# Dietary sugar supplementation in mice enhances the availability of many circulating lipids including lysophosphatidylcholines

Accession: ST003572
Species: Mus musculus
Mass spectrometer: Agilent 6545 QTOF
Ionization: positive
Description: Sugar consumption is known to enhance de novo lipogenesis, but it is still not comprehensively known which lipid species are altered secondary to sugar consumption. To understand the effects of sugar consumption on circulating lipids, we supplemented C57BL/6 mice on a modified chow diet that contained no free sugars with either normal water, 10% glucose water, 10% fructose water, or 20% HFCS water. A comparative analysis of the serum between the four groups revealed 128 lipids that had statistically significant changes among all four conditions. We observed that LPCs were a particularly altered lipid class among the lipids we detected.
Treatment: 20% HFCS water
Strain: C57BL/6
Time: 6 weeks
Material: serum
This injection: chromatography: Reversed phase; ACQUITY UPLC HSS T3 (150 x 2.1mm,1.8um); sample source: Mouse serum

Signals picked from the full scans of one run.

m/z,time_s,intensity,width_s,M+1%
449.3,194,6.3e2,9,-
163.1,195,4.2e2,9,-
390.9,196,3.3e2,4,-
427.3,197,6.1e2,3,-
412.9,197,3.4e2,6,-
748.8,198,1.2e3,112,-
206.2,198,4.6e2,3,-
286.3,198,1.6e3,8,27
836.6,198,7.6e2,10,53
588.8,198,3.2e2,15,-
258.3,199,4.3e2,8,-
284.3,199,8.3e2,10,-
242.9,199,4.0e2,33,-
792.6,200,9.5e2,11,52
716.5,200,3.1e2,7,-
790.6,202,3.5e2,8,-
566.8,202,3.3e2,8,-
535.3,203,4.6e2,9,-
456.3,204,5.4e2,7,-
470.3,204,4.6e2,8,-
535.8,204,4.5e2,7,-
300.3,204,4.5e2,10,-
313.1,204,3.7e2,6,-
718.4,204,3.3e2,9,-
748.5,204,1.4e3,8,35
398.3,205,1.4e3,11,35
717.4,205,1.2e3,11,-
386.2,205,3.8e2,6,-
469.4,206,5.1e2,7,-
390.9,207,3.0e2,6,-
483.4,208,7.9e2,8,-
497.4,208,3.5e2,8,-
572.4,208,3.2e2,16,-
672.4,209,1.9e3,12,52
704.5,209,1.6e3,10,40
704.9,209,5.3e2,104,-
283.2,211,3.7e2,6,-
293.2,211,5.1e2,5,-
530.4,212,3.2e2,8,-
629.4,213,6.2e2,9,-
515.4,213,2.0e3,18,43
512.3,213,7.7e2,7,-
516.3,213,3.7e2,8,-
296.3,214,1.5e3,8,27
301.2,214,4.3e2,8,-
566.3,214,4.3e2,6,-
300.3,214,3.7e2,3,-
502.4,215,5.5e2,10,-
628.4,215,1.6e3,10,-
766.3,215,9.2e2,7,-
253.2,215,8.1e2,14,-
617.5,216,1.1e3,6,-
501.4,216,1.7e3,16,-
286.3,216,1.2e3,12,-
578.4,216,4.4e2,13,-
590.3,217,1.8e3,7,38
442.4,217,5.9e2,14,-
185.1,217,4.7e2,10,-
566.8,217,3.1e2,5,-
584.4,217,9.3e2,10,46
284.3,217,5.8e2,9,-
300.3,217,4.5e2,3,-
550.3,218,4.4e2,8,-
269.3,218,4.6e2,11,-
848.5,219,3.4e2,4,-
268.3,220,1.8e3,10,-
542.3,220,6.1e2,8,-
620.4,220,5.6e2,8,-
332.3,221,1.5e3,8,25
576.4,222,6.3e2,9,-
540.3,222,5.3e2,9,-
1254.7,222,3.5e2,3,-
242.9,222,3.3e2,10,-
440.9,222,3.1e2,11,-
502.4,224,5.7e2,5,-
792.1,224,3.4e2,4,-
362.3,226,6.3e2,14,-
614.2,226,5.8e2,13,-
175.1,227,6.4e2,7,-
763.3,227,6.3e2,13,-
511.4,227,4.6e2,5,-
1496.6,227,3.0e2,9,-
749.3,228,6.7e2,13,64
532.4,229,5.9e2,9,-
655.3,229,1.0e3,11,39
562.4,229,7.8e2,20,-
265.3,229,7.4e2,8,-
554.3,229,6.4e2,8,-
743.4,229,3.3e2,4,-
617.4,230,8.0e2,8,-
467.4,230,7.7e2,9,-
548.3,230,4.4e2,4,-
590.4,230,3.6e2,5,-
619.4,231,3.9e2,3,-
756.4,231,3.3e2,6,-
742.4,231,6.4e2,8,-
742.3,232,1.2e3,8,-
424.3,232,5.2e2,14,-
488.4,232,6.3e2,8,-
563.4,233,3.2e2,14,-
423.3,234,1.1e3,9,-
483.3,235,3.3e2,5,-
444.3,236,4.8e2,7,-
283.2,236,3.0e2,5,-
258.3,236,9.4e2,6,-
482.3,237,1.0e3,8,-
502.3,238,7.4e2,9,-
397.3,239,1.2e3,8,-
718.3,239,1.3e3,7,32
524.4,239,7.6e2,8,-
379.3,240,1.8e3,9,29
401.3,240,6.2e2,8,-
239.1,240,3.4e2,5,-
372.2,242,8.1e2,7,-
804.5,243,3.5e2,13,-
258.3,243,9.1e2,8,-
760.5,244,3.4e2,21,-
534.3,245,1.4e3,8,35
548.3,245,8.3e2,8,41
357.3,245,4.8e2,8,-
195.1,245,4.6e2,3,-
293.3,245,3.3e2,4,-
474.1,245,5.2e2,8,-
422.4,245,4.9e2,7,-
464.2,245,4.5e2,6,-
850.5,245,4.1e2,5,-
425.8,245,3.2e2,3,-
336.3,246,6.5e2,8,-
942.6,246,3.7e2,10,-
412.9,246,3.2e2,8,-
447.2,246,1.3e3,8,-
458.3,247,4.4e2,11,-
572.4,247,3.1e2,7,-
480.3,248,5.5e2,15,-
151.1,248,4.4e2,5,-
898.6,249,5.3e2,10,-
308.3,249,4.7e2,8,-
515.4,249,4.5e2,13,-
478.3,250,1.5e3,8,33
292.3,250,4.9e2,7,-
855.6,251,3.7e2,9,-
390.9,252,3.4e2,12,-
247.2,252,5.9e2,7,-
661.9,252,4.3e2,9,-
854.6,253,7.8e2,11,-
232.2,254,6.7e2,5,-
661.4,255,4.6e2,13,-
1474.7,256,3.9e2,16,-
639.9,257,5.6e2,13,-
501.4,257,3.5e2,24,-
390.9,257,3.2e2,5,-
810.6,258,1.1e3,11,53
284.3,258,8.1e2,8,-
358.3,258,4.6e2,4,-
283.3,258,3.9e2,6,-
588.8,258,3.1e2,10,-
508.3,259,1.4e3,10,39
732.5,259,3.7e2,10,-
639.4,259,8.3e2,7,-
968.8,259,5.4e2,56,-
327.1,260,6.3e2,8,-
431.2,260,4.4e2,8,-
618.4,260,4.2e2,7,-
302.3,260,4.0e2,9,-
990.7,260,3.1e2,12,-
515.4,261,1.1e3,7,-
370.1,261,7.2e2,9,-
456.2,262,5.5e2,9,-
283.3,262,4.5e2,4,-
1496.6,262,3.6e2,24,-
1474.7,262,3.2e2,4,-
572.9,262,1.8e3,474,-
326.4,262,1.8e3,10,33
766.5,262,1.5e3,11,48
529.4,262,1.3e3,12,42
390.9,262,3.2e2,12,-
543.5,263,6.6e2,10,-
617.9,263,6.2e2,11,-
688.5,263,9.1e2,12,43
515.4,264,1.2e3,5,33
412.9,264,3.6e2,5,-
814.8,264,3.1e2,3,-
595.4,265,8.8e2,13,-
617.4,265,6.6e2,16,-
372.3,266,1.3e3,7,29
595.9,266,7.9e2,9,-
354.3,266,7.4e2,7,-
265.3,266,5.3e2,10,-
459.5,267,6.0e2,7,-
499.3,267,5.1e2,5,-
1144.7,267,4.8e2,62,-
848.5,267,3.4e2,29,-
330.3,267,1.6e3,12,28
596.4,267,3.6e2,9,-
394.3,268,4.9e2,7,-
716.4,268,3.9e2,19,-
518.3,269,4.9e2,7,-
722.5,269,1.8e3,10,50
644.5,270,1.4e3,15,43
573.9,270,9.3e2,9,-
